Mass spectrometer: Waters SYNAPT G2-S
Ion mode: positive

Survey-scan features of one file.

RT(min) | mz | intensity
1.34 | 463.197 | 2.2e3
1.34 | 158.060 | 1.8e3
1.34 | 261.200 | 1.7e3
1.34 | 243.170 | 1.3e3
1.34 | 221.948 | 1.3e3
1.34 | 241.025 | 1.2e3
1.34 | 390.188 | 8.7e2
1.34 | 339.975 | 7.4e2
1.34 | 324.003 | 6.3e2
1.34 | 336.228 | 5.9e2
1.34 | 445.883 | 5.0e2
1.36 | 168.029 | 8.1e3
1.36 | 249.084 | 6.7e3
1.36 | 175.086 | 3.1e3
1.36 | 259.030 | 2.8e3
1.36 | 275.007 | 2.3e3
1.36 | 150.019 | 1.6e3
1.36 | 262.975 | 1.4e3
1.36 | 211.993 | 1.3e3
1.36 | 140.027 | 1.2e3
1.36 | 255.132 | 1.1e3
1.36 | 301.140 | 1.1e3
1.36 | 350.995 | 1.1e3
1.36 | 238.975 | 1.0e3
1.36 | 283.133 | 1.0e3
1.36 | 156.980 | 1.0e3
1.36 | 341.902 | 9.7e2
1.36 | 372.976 | 8.8e2
1.36 | 388.967 | 8.7e2
1.36 | 122.024 | 8.1e2
1.36 | 424.102 | 8.0e2
1.36 | 182.030 | 6.8e2
1.36 | 174.992 | 6.5e2
1.36 | 346.158 | 6.0e2
1.36 | 425.983 | 5.4e2
1.39 | 209.092 | 2.2e3
1.39 | 387.965 | 1.7e3
1.39 | 328.160 | 1.2e3
1.39 | 409.945 | 9.5e2
1.39 | 319.924 | 9.4e2
1.39 | 254.953 | 8.9e2
1.39 | 361.172 | 7.8e2
1.39 | 329.179 | 7.6e2
1.39 | 358.198 | 7.6e2
1.39 | 162.998 | 6.8e2
1.39 | 291.095 | 6.8e2
1.39 | 112.041 | 6.5e2
1.39 | 453.192 | 6.0e2
1.39 | 400.237 | 5.8e2
1.39 | 225.122 | 5.5e2
1.40 | 415.192 | 2.1e3
1.40 | 353.043 | 1.9e3
1.40 | 309.109 | 1.4e3
1.40 | 197.090 | 1.0e3
1.40 | 334.160 | 9.9e2
1.40 | 346.163 | 9.0e2
1.40 | 245.122 | 8.2e2
1.40 | 363.880 | 6.3e2
1.40 | 504.933 | 5.8e2
1.40 | 124.044 | 5.3e2
1.40 | 288.075 | 5.3e2
1.40 | 666.700 | 5.0e2
1.40 | 192.065 | 4.9e2
1.42 | 422.249 | 5.5e3
1.42 | 201.123 | 1.3e3
1.42 | 174.124 | 1.1e3
1.42 | 239.959 | 8.5e2
1.42 | 354.166 | 8.2e2
1.42 | 295.176 | 7.7e2
1.42 | 728.855 | 7.6e2
1.42 | 361.137 | 6.5e2
1.42 | 364.064 | 6.0e2
1.42 | 404.240 | 5.4e2
1.44 | 229.118 | 4.4e3
1.44 | 466.974 | 2.7e3
1.44 | 183.113 | 2.4e3
1.44 | 351.128 | 1.6e3
1.44 | 211.071 | 1.4e3
1.44 | 417.244 | 9.2e2
1.44 | 395.200 | 6.5e2
1.44 | 527.978 | 6.2e2
1.45 | 269.110 | 5.2e3
1.45 | 274.103 | 4.8e3
1.45 | 233.113 | 2.4e3
1.45 | 255.095 | 2.3e3
1.45 | 488.957 | 2.3e3
1.45 | 333.105 | 2.2e3
1.45 | 369.016 | 2.0e3
1.45 | 256.093 | 1.4e3
1.45 | 608.905 | 1.4e3
1.45 | 383.143 | 1.2e3
1.45 | 148.055 | 1.0e3
1.45 | 505.995 | 9.6e2
1.45 | 324.170 | 6.2e2
1.45 | 586.921 | 6.1e2
1.47 | 118.086 | 3.5e3
1.47 | 386.046 | 1.9e3
1.47 | 248.134 | 1.3e3
1.47 | 304.151 | 9.8e2
1.47 | 445.182 | 9.3e2
1.47 | 342.213 | 7.1e2
1.47 | 449.221 | 6.4e2
1.47 | 384.141 | 5.9e2
1.47 | 136.931 | 5.3e2
1.49 | 237.087 | 5.7e3
1.49 | 375.224 | 2.4e3
1.49 | 180.077 | 1.7e3
1.49 | 516.230 | 8.4e2
1.49 | 453.198 | 5.9e2
1.49 | 338.142 | 5.6e2
1.49 | 530.220 | 5.0e2
1.51 | 146.060 | 8.2e3
1.51 | 198.087 | 6.7e3
1.51 | 132.102 | 3.9e3
1.51 | 138.066 | 1.7e3
1.51 | 253.079 | 1.6e3
1.51 | 252.037 | 1.4e3
1.51 | 371.989 | 1.2e3
1.51 | 260.124 | 1.1e3
1.51 | 322.187 | 8.7e2
1.51 | 289.205 | 8.6e2
1.51 | 219.077 | 7.9e2
1.51 | 288.117 | 6.8e2
1.51 | 400.229 | 5.7e2
1.52 | 279.137 | 2.2e3
1.52 | 401.023 | 1.8e3
1.52 | 381.186 | 1.5e3
1.52 | 385.152 | 1.0e3
1.52 | 345.224 | 9.7e2
1.52 | 310.130 | 9.5e2
1.52 | 403.940 | 8.7e2
1.52 | 292.130 | 8.5e2
1.52 | 376.822 | 5.1e2
1.54 | 281.074 | 5.6e3
1.54 | 176.066 | 1.9e3
1.54 | 383.136 | 1.4e3
1.54 | 399.111 | 1.4e3
1.54 | 415.083 | 1.4e3
1.54 | 425.920 | 9.8e2
1.54 | 305.973 | 8.3e2
1.54 | 314.090 | 7.5e2
1.54 | 393.971 | 6.8e2
1.54 | 345.165 | 6.7e2
1.54 | 327.951 | 6.1e2
1.54 | 194.118 | 5.9e2
1.54 | 447.900 | 5.4e2
1.54 | 330.165 | 5.1e2
1.56 | 301.129 | 5.1e3
1.56 | 338.096 | 1.2e3
1.56 | 268.016 | 1.1e3
1.56 | 437.065 | 8.6e2
1.56 | 520.970 | 8.1e2
1.56 | 379.170 | 7.0e2
1.56 | 283.993 | 6.3e2
1.56 | 241.031 | 5.5e2
1.57 | 244.118 | 1.0e3
1.57 | 302.130 | 9.9e2
1.59 | 369.034 | 1.4e3
1.59 | 147.077 | 1.2e3
1.59 | 529.080 | 1.0e3
1.61 | 409.132 | 5.1e3
1.61 | 387.150 | 3.2e3
1.61 | 215.139 | 2.7e3
1.61 | 292.165 | 2.2e3
1.61 | 125.071 | 1.4e3
1.61 | 485.184 | 8.8e2
1.61 | 253.118 | 8.6e2
1.61 | 298.140 | 5.5e2
1.61 | 361.169 | 5.0e2
1.63 | 136.070 | 8.1e3
1.63 | 212.103 | 2.4e3
1.63 | 285.106 | 1.2e3
1.63 | 384.137 | 8.7e2
1.63 | 143.118 | 6.4e2
1.63 | 426.203 | 5.1e2
1.64 | 319.039 | 2.7e3
1.64 | 314.171 | 2.2e3
1.64 | 463.203 | 1.3e3
1.64 | 231.170 | 1.2e3
1.64 | 153.065 | 1.1e3
1.64 | 251.105 | 1.1e3
1.64 | 295.155 | 6.1e2
1.64 | 342.127 | 5.4e2
1.64 | 340.154 | 5.1e2
1.66 | 250.088 | 1.0e3
1.66 | 383.203 | 8.0e2
1.66 | 431.213 | 5.3e2
1.68 | 239.102 | 1.8e3
1.68 | 265.085 | 1.4e3
1.68 | 287.066 | 9.4e2
1.68 | 358.195 | 6.2e2
1.68 | 237.134 | 6.0e2
1.68 | 317.218 | 5.8e2
1.68 | 363.176 | 5.7e2
1.69 | 357.186 | 1.5e3
1.69 | 343.018 | 8.7e2
1.69 | 385.160 | 5.7e2
1.72 | 148.061 | 3.4e3
1.72 | 223.069 | 3.0e3
1.72 | 201.087 | 1.4e3
1.72 | 130.086 | 1.3e3
1.72 | 238.088 | 5.5e2
1.74 | 185.092 | 4.5e3
1.74 | 207.074 | 1.8e3
1.74 | 368.105 | 1.1e3
1.74 | 375.188 | 8.4e2
1.74 | 289.133 | 7.5e2
1.74 | 356.144 | 6.7e2
1.74 | 304.152 | 6.0e2
1.76 | 259.069 | 1.5e3
1.76 | 259.136 | 1.1e3
1.76 | 293.103 | 7.3e2
1.76 | 213.087 | 6.6e2
1.76 | 395.154 | 5.0e2
1.77 | 261.088 | 2.3e3
1.77 | 413.165 | 5.7e2
1.77 | 423.207 | 5.1e2
1.79 | 294.154 | 6.4e3
1.79 | 316.136 | 3.9e3
1.79 | 400.674 | 2.0e3
1.79 | 193.930 | 1.3e3
1.79 | 295.166 | 1.0e3
1.79 | 355.155 | 7.0e2
1.79 | 340.149 | 6.2e2
1.79 | 546.322 | 5.6e2
1.79 | 216.121 | 5.1e2
1.79 | 219.077 | 4.9e2
1.81 | 258.133 | 7.0e3
1.81 | 232.027 | 2.8e3
1.81 | 241.031 | 5.6e2
1.81 | 800.339 | 5.4e2
1.81 | 186.054 | 4.9e2
1.83 | 199.108 | 1.2e3
1.84 | 215.118 | 3.3e3
1.84 | 422.212 | 1.9e3
1.84 | 511.984 | 7.8e2
1.86 | 230.122 | 7.9e3
1.86 | 272.019 | 5.5e3
1.86 | 130.065 | 4.5e3
1.86 | 157.076 | 3.7e3
1.86 | 388.207 | 1.2e3
1.86 | 225.063 | 9.8e2
1.86 | 401.926 | 7.2e2
1.88 | 204.032 | 7.4e3
1.88 | 158.060 | 4.9e3
1.88 | 490.001 | 2.4e3
1.88 | 132.045 | 2.1e3
1.88 | 243.074 | 2.1e3
1.88 | 158.027 | 1.5e3
1.88 | 293.098 | 1.2e3
1.88 | 609.950 | 1.1e3
1.88 | 392.034 | 9.7e2
1.88 | 225.121 | 9.3e2
1.88 | 423.907 | 8.9e2
1.88 | 188.018 | 8.1e2
1.88 | 395.201 | 6.5e2
1.88 | 417.139 | 5.9e2
1.88 | 311.128 | 5.8e2
1.88 | 385.954 | 5.5e2
1.89 | 228.030 | 4.3e3
1.89 | 140.016 | 1.9e3
1.89 | 112.021 | 1.0e3
1.89 | 450.255 | 7.1e2
1.89 | 303.957 | 6.8e2
1.89 | 246.076 | 6.8e2
1.89 | 631.934 | 5.9e2
1.89 | 234.997 | 5.9e2
1.89 | 243.103 | 5.7e2
1.89 | 398.154 | 5.6e2
1.91 | 202.107 | 1.5e3
1.91 | 187.025 | 1.3e3
1.91 | 341.095 | 8.4e2
1.91 | 294.001 | 6.4e2
1.91 | 162.103 | 5.2e2
1.93 | 220.118 | 5.3e3
1.93 | 217.064 | 1.3e3
1.93 | 445.888 | 8.2e2
1.93 | 304.146 | 7.3e2
1.93 | 248.091 | 5.7e2
1.93 | 313.129 | 5.3e2
1.95 | 284.098 | 1.2e3
1.95 | 404.228 | 5.9e2
1.96 | 306.081 | 6.7e3
1.96 | 135.030 | 1.0e3
1.96 | 315.080 | 9.6e2
1.96 | 376.171 | 9.6e2
1.96 | 333.188 | 7.9e2
1.96 | 199.054 | 6.3e2
1.98 | 409.132 | 3.5e3
1.98 | 194.129 | 3.2e3
1.98 | 403.170 | 2.5e3
1.98 | 387.150 | 1.7e3
1.98 | 285.155 | 8.8e2
1.98 | 466.153 | 8.1e2
1.98 | 322.054 | 8.1e2
1.98 | 395.156 | 6.8e2
1.98 | 167.118 | 6.7e2
1.98 | 396.100 | 6.3e2
1.98 | 529.080 | 5.0e2
2.00 | 283.126 | 8.1e3
2.00 | 291.069 | 7.2e3
2.00 | 195.113 | 4.7e3
2.00 | 237.134 | 1.1e3
2.00 | 159.028 | 9.9e2
2.00 | 307.044 | 8.9e2
2.00 | 196.106 | 7.0e2
2.00 | 223.107 | 6.3e2
2.00 | 403.074 | 6.1e2
2.00 | 413.266 | 5.5e2
2.01 | 371.239 | 5.8e3
2.01 | 303.145 | 2.6e3
2.01 | 362.086 | 1.0e3
2.01 | 302.111 | 1.0e3
2.01 | 305.110 | 6.7e2
2.01 | 526.762 | 5.1e2
2.03 | 272.160 | 9.5e2
2.03 | 212.097 | 7.6e2
2.06 | 155.082 | 2.2e3
2.06 | 221.122 | 8.7e2
2.06 | 136.926 | 7.9e2
2.06 | 130.087 | 6.8e2
2.06 | 179.984 | 5.5e2
2.08 | 242.100 | 5.2e3
2.08 | 375.232 | 9.9e2
2.08 | 437.250 | 9.2e2
2.08 | 154.937 | 5.7e2
2.08 | 453.209 | 5.6e2
2.09 | 247.111 | 2.0e3
2.11 | 211.105 | 3.4e3
2.11 | 189.123 | 2.8e3
2.11 | 261.085 | 2.8e3
2.11 | 239.102 | 2.0e3
2.11 | 402.246 | 1.9e3
2.11 | 136.076 | 1.8e3
2.11 | 179.079 | 1.6e3
2.11 | 233.088 | 5.6e2
2.13 | 294.172 | 1.7e3
2.13 | 193.097 | 8.6e2
2.13 | 324.117 | 5.9e2
2.15 | 230.114 | 4.1e3
2.15 | 214.061 | 1.4e3
2.16 | 197.129 | 1.7e3
2.16 | 383.152 | 1.4e3
2.16 | 355.198 | 1.3e3
2.16 | 423.197 | 1.1e3
2.16 | 463.193 | 9.7e2
2.16 | 445.178 | 9.1e2
2.16 | 278.854 | 7.8e2
2.16 | 203.140 | 5.1e2
2.18 | 184.097 | 8.3e2
2.18 | 259.129 | 8.2e2
2.18 | 392.794 | 5.3e2
2.18 | 340.148 | 4.9e2
2.20 | 257.113 | 2.4e3
2.20 | 318.165 | 6.1e2
2.21 | 352.111 | 1.1e3
2.23 | 243.134 | 6.6e3
2.23 | 119.073 | 5.2e2
2.25 | 212.092 | 1.5e3
2.25 | 294.828 | 5.8e2
2.25 | 457.192 | 5.4e2
2.25 | 149.024 | 5.0e2
2.27 | 236.101 | 1.2e3
2.27 | 350.132 | 8.3e2
2.27 | 158.093 | 5.2e2
2.27 | 448.780 | 5.1e2
2.28 | 435.208 | 8.1e2
2.28 | 345.224 | 8.0e2
2.28 | 351.980 | 5.0e2
2.30 | 180.088 | 1.1e3
2.30 | 504.266 | 5.8e2
2.30 | 245.147 | 5.3e2
2.32 | 361.171 | 1.2e3
2.32 | 244.137 | 1.1e3
2.32 | 260.142 | 9.1e2
2.32 | 281.057 | 5.0e2
2.33 | 403.229 | 4.5e3
2.33 | 288.202 | 1.5e3
2.35 | 388.177 | 2.2e3
2.35 | 273.085 | 9.2e2
2.35 | 284.129 | 6.5e2
2.35 | 463.197 | 5.6e2
2.37 | 326.181 | 6.7e2
2.37 | 305.110 | 6.5e2
2.37 | 183.113 | 6.2e2
2.37 | 176.091 | 5.3e2
2.40 | 229.118 | 1.7e3
2.40 | 441.209 | 1.4e3
2.40 | 189.123 | 1.1e3
2.40 | 456.233 | 1.1e3
2.40 | 253.117 | 1.0e3
2.40 | 118.065 | 7.1e2
2.40 | 314.219 | 7.0e2
2.40 | 141.103 | 5.3e2
2.41 | 201.123 | 3.1e3
2.41 | 194.118 | 6.9e2
2.41 | 252.151 | 6.4e2
2.41 | 291.094 | 5.9e2
2.43 | 228.171 | 3.9e3
2.43 | 195.077 | 1.5e3
